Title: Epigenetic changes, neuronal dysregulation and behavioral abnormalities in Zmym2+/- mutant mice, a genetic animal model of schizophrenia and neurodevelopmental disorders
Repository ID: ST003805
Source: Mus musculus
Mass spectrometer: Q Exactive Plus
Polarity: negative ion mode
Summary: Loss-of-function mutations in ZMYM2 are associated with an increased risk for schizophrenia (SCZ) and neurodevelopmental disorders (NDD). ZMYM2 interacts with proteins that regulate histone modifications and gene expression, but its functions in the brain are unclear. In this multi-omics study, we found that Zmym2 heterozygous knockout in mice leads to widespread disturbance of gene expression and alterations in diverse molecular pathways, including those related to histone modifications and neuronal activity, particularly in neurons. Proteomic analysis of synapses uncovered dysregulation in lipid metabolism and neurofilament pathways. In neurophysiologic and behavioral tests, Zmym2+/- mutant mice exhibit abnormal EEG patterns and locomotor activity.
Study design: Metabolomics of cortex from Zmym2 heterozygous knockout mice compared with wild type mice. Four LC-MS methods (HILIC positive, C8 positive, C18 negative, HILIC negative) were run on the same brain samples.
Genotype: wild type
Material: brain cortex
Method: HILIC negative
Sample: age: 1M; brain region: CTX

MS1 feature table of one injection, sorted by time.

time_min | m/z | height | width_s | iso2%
3.37 | 161.082 | 1.9e5 | 5 | -
3.37 | 136.937 | 1.5e5 | 7 | -
3.37 | 561.126 | 1.3e5 | 6 | -
3.38 | 468.105 | 4.6e5 | 6 | -
3.38 | 170.960 | 1.5e5 | 16 | -
3.38 | 378.104 | 1.3e5 | 5 | -
3.38 | 349.077 | 8.6e5 | 10 | -
3.38 | 170.044 | 1.8e5 | 8 | -
3.38 | 303.050 | 1.7e5 | 6 | -
3.38 | 142.999 | 1.6e5 | 12 | -
3.39 | 268.071 | 1.1e6 | 7 | -
3.39 | 266.649 | 4.3e5 | 7 | -
3.39 | 267.495 | 3.5e5 | 7 | -
3.39 | 270.065 | 1.4e5 | 6 | -
3.39 | 535.155 | 1.4e6 | 5 | 6
3.40 | 180.034 | 2.7e5 | 4 | -
3.40 | 573.112 | 2.3e5 | 7 | -
3.40 | 128.035 | 2.0e5 | 3 | -
3.40 | 330.070 | 8.1e5 | 8 | -
3.40 | 122.976 | 3.5e5 | 8 | -
3.40 | 75.009 | 3.3e5 | 3 | -
3.40 | 394.105 | 1.9e5 | 13 | -
3.40 | 638.256 | 1.7e5 | 6 | -
3.40 | 139.019 | 1.6e5 | 8 | -
3.41 | 94.981 | 5.8e5 | 3 | -
3.41 | 231.088 | 2.0e5 | 7 | -
3.41 | 267.059 | 6.7e5 | 7 | -
3.41 | 350.081 | 1.4e5 | 10 | -
3.42 | 159.078 | 2.5e5 | 6 | -
3.42 | 171.103 | 2.1e5 | 8 | -
3.42 | 128.036 | 1.8e5 | 4 | -
3.42 | 157.124 | 1.9e5 | 6 | -
3.42 | 208.074 | 1.8e5 | 14 | -
3.43 | 73.030 | 2.8e5 | 6 | -
3.43 | 407.282 | 1.8e5 | 24 | -
3.43 | 75.009 | 5.6e5 | 2 | -
3.43 | 409.080 | 3.6e5 | 7 | -
3.43 | 333.208 | 2.3e5 | 4 | -
3.43 | 206.013 | 1.3e5 | 3 | -
3.43 | 173.958 | 6.9e5 | 12 | -
3.44 | 315.197 | 2.4e5 | 5 | -
3.44 | 173.046 | 3.3e5 | 5 | -
3.44 | 167.021 | 2.3e5 | 7 | -
3.44 | 233.119 | 1.9e5 | 5 | -
3.44 | 351.219 | 1.9e5 | 6 | -
3.44 | 142.999 | 1.7e5 | 4 | -
3.44 | 245.103 | 1.6e5 | 7 | -
3.45 | 130.087 | 2.7e5 | 4 | -
3.45 | 94.981 | 6.7e5 | 3 | -
3.45 | 129.020 | 2.1e5 | 5 | -
3.46 | 124.007 | 2.7e5 | 2 | -
3.46 | 168.014 | 1.4e5 | 6 | -
3.46 | 352.052 | 5.7e5 | 5 | -
3.46 | 289.056 | 4.3e5 | 4 | -
3.46 | 73.030 | 2.4e5 | 1 | -
3.46 | 114.020 | 1.4e5 | 5 | -
3.47 | 145.087 | 2.0e5 | 5 | -
3.47 | 393.067 | 2.9e5 | 3 | -
3.47 | 217.003 | 6.6e5 | 44 | -
3.47 | 94.981 | 6.4e5 | 3 | -
3.47 | 131.072 | 4.1e5 | 3 | -
3.47 | 346.987 | 3.2e5 | 10 | -
3.48 | 116.051 | 1.9e5 | 4 | -
3.48 | 73.030 | 2.4e5 | 3 | -
3.49 | 213.016 | 1.7e5 | 5 | -
3.49 | 130.087 | 2.5e5 | 3 | -
3.50 | 97.988 | 7.1e5 | 1 | -
3.51 | 259.955 | 3.4e5 | 10 | -
3.51 | 131.072 | 4.5e5 | 4 | -
3.51 | 95.997 | 2.4e5 | 2 | -
3.51 | 79.957 | 1.6e5 | 2 | -
3.52 | 187.981 | 1.4e5 | 3 | -
3.52 | 115.997 | 3.5e5 | 4 | -
3.52 | 157.012 | 2.3e5 | 4 | -
3.53 | 228.997 | 2.2e5 | 4 | -
3.53 | 89.025 | 6.8e5 | 2 | -
3.53 | 99.006 | 1.3e5 | 7 | -
3.54 | 97.988 | 7.4e5 | 2 | -
3.54 | 85.027 | 2.8e5 | 4 | -
3.54 | 94.981 | 5.0e5 | 1 | -
3.54 | 113.022 | 2.4e5 | 6 | -
3.54 | 126.003 | 8.2e5 | 2 | -
3.54 | 73.030 | 2.7e5 | 3 | -
3.55 | 147.030 | 1.4e5 | 5 | -
3.55 | 208.985 | 1.4e6 | 3 | -
3.55 | 152.003 | 3.0e5 | 4 | -
3.55 | 250.001 | 2.2e5 | 3 | -
3.56 | 158.912 | 8.1e5 | 34 | -
3.56 | 160.912 | 7.9e5 | 34 | -
3.56 | 76.970 | 6.8e5 | 3 | -
3.56 | 145.014 | 2.8e5 | 10 | -
3.57 | 97.988 | 7.9e5 | 8 | -
3.57 | 189.088 | 2.6e5 | 5 | -
3.57 | 271.988 | 1.3e5 | 3 | -
3.57 | 143.071 | 1.3e5 | 6 | -
3.58 | 95.997 | 2.6e5 | 8 | -
3.58 | 71.050 | 1.5e5 | 4 | -
3.58 | 564.999 | 1.3e5 | 3 | -
3.58 | 74.025 | 3.0e5 | 2 | -
3.58 | 418.001 | 2.5e5 | 4 | -
3.58 | 115.077 | 2.0e5 | 4 | -
3.58 | 127.051 | 5.0e5 | 2 | -
3.58 | 96.976 | 1.3e5 | 6 | -
3.59 | 118.051 | 1.5e6 | 2 | -
3.59 | 76.970 | 8.6e5 | 4 | -
3.59 | 190.055 | 8.8e5 | 5 | 5
3.59 | 134.000 | 2.6e5 | 11 | -
3.59 | 148.044 | 1.6e5 | 5 | -
3.60 | 80.965 | 1.5e5 | 2 | -
3.60 | 103.040 | 1.2e6 | 5 | -
3.60 | 139.985 | 9.7e5 | 6 | -
3.60 | 124.003 | 8.5e5 | 3 | -
3.60 | 74.025 | 7.0e5 | 1 | -
3.60 | 169.018 | 5.8e5 | 4 | -
3.60 | 142.051 | 1.7e5 | 5 | -
3.61 | 599.321 | 9.9e5 | 4 | 6
3.61 | 133.014 | 2.5e5 | 5 | -
3.61 | 99.009 | 2.1e5 | 6 | -
3.62 | 126.987 | 6.6e5 | 3 | -
3.62 | 133.051 | 4.6e5 | 9 | -
3.62 | 73.030 | 2.8e5 | 4 | -
3.62 | 72.993 | 1.8e5 | 5 | -
3.62 | 182.046 | 1.6e5 | 5 | -
3.62 | 124.003 | 1.2e6 | 3 | -
3.63 | 123.992 | 1.2e6 | 1 | -
3.63 | 124.023 | 2.3e5 | 1 | -
3.63 | 94.981 | 1.4e6 | 7 | -
3.63 | 619.292 | 7.3e5 | 5 | -
3.63 | 375.951 | 3.7e5 | 5 | -
3.63 | 173.046 | 1.7e5 | 6 | -
3.63 | 597.306 | 1.5e5 | 5 | -
3.65 | 228.052 | 7.3e5 | 6 | -
3.65 | 571.290 | 3.3e5 | 5 | -
3.65 | 453.928 | 1.7e5 | 7 | -
3.65 | 117.019 | 1.3e5 | 7 | -
3.65 | 168.031 | 1.3e5 | 5 | -
3.65 | 242.177 | 4.4e5 | 9 | -
3.65 | 521.034 | 2.2e5 | 8 | -
3.66 | 176.039 | 2.0e5 | 6 | -
3.67 | 72.009 | 1.9e5 | 5 | -
3.67 | 353.234 | 1.6e5 | 5 | -
3.68 | 94.981 | 8.3e5 | 3 | -
3.68 | 137.025 | 1.7e5 | 8 | -
3.68 | 499.052 | 1.3e6 | 4 | -
3.69 | 125.005 | 1.4e6 | 6 | -
3.69 | 196.025 | 4.2e5 | 6 | -
3.69 | 128.008 | 1.3e5 | 8 | -
3.69 | 81.962 | 1.3e5 | 6 | -
3.70 | 251.018 | 7.0e5 | 4 | -
3.70 | 374.038 | 4.8e5 | 3 | -
3.70 | 80.965 | 4.6e5 | 7 | -
3.70 | 123.672 | 2.4e5 | 3 | -
3.70 | 501.048 | 2.1e5 | 4 | -
3.70 | 80.957 | 1.6e5 | 6 | -
3.70 | 106.981 | 1.5e6 | 8 | -
3.70 | 81.953 | 8.6e5 | 6 | -
3.70 | 624.069 | 5.0e5 | 4 | -
3.70 | 250.026 | 2.7e5 | 4 | -
3.70 | 272.008 | 1.7e5 | 7 | -
3.70 | 206.011 | 1.7e5 | 11 | -
3.70 | 396.020 | 1.3e5 | 8 | -
3.70 | 73.120 | 1.3e5 | 6 | -
3.71 | 749.086 | 3.0e5 | 4 | -
3.71 | 73.119 | 1.5e5 | 7 | -
3.71 | 286.978 | 1.9e5 | 6 | -
3.72 | 74.025 | 9.4e5 | 2 | -
3.72 | 99.056 | 3.0e5 | 2 | -
3.72 | 97.988 | 5.0e5 | 6 | -
3.72 | 72.017 | 1.3e5 | 3 | -
3.73 | 123.992 | 1.3e6 | 2 | -
3.73 | 228.161 | 1.7e5 | 1 | -
3.73 | 227.065 | 3.1e5 | 4 | -
3.73 | 95.997 | 1.9e5 | 6 | -
3.74 | 292.059 | 8.6e5 | 4 | -
3.74 | 313.114 | 4.1e5 | 3 | -
3.74 | 80.917 | 3.3e5 | 4 | -
3.74 | 190.036 | 2.0e5 | 3 | -
3.74 | 98.025 | 4.4e5 | 8 | -
3.74 | 163.040 | 3.7e5 | 4 | -
3.74 | 76.970 | 2.9e5 | 5 | -
3.74 | 124.052 | 1.8e5 | 2 | -
3.75 | 146.059 | 8.3e5 | 7 | -
3.75 | 130.051 | 4.6e5 | 4 | -
3.75 | 97.041 | 3.8e5 | 5 | -
3.75 | 78.919 | 3.7e5 | 3 | -
3.75 | 124.023 | 1.7e5 | 2 | -
3.75 | 453.928 | 1.5e5 | 3 | -
3.75 | 215.104 | 1.4e5 | 4 | -
3.75 | 84.046 | 1.1e6 | 7 | -
3.75 | 181.070 | 5.4e5 | 4 | -
3.75 | 174.089 | 2.9e5 | 5 | -
3.75 | 110.044 | 2.7e5 | 5 | -
3.75 | 107.025 | 2.5e5 | 6 | -
3.75 | 257.076 | 2.3e5 | 4 | -
3.75 | 142.039 | 1.6e5 | 7 | -
3.76 | 131.083 | 9.3e5 | 5 | -
3.76 | 309.113 | 4.3e5 | 4 | -
3.76 | 99.056 | 3.3e5 | 5 | -
3.76 | 447.130 | 3.2e5 | 3 | -
3.76 | 418.002 | 3.2e5 | 3 | -
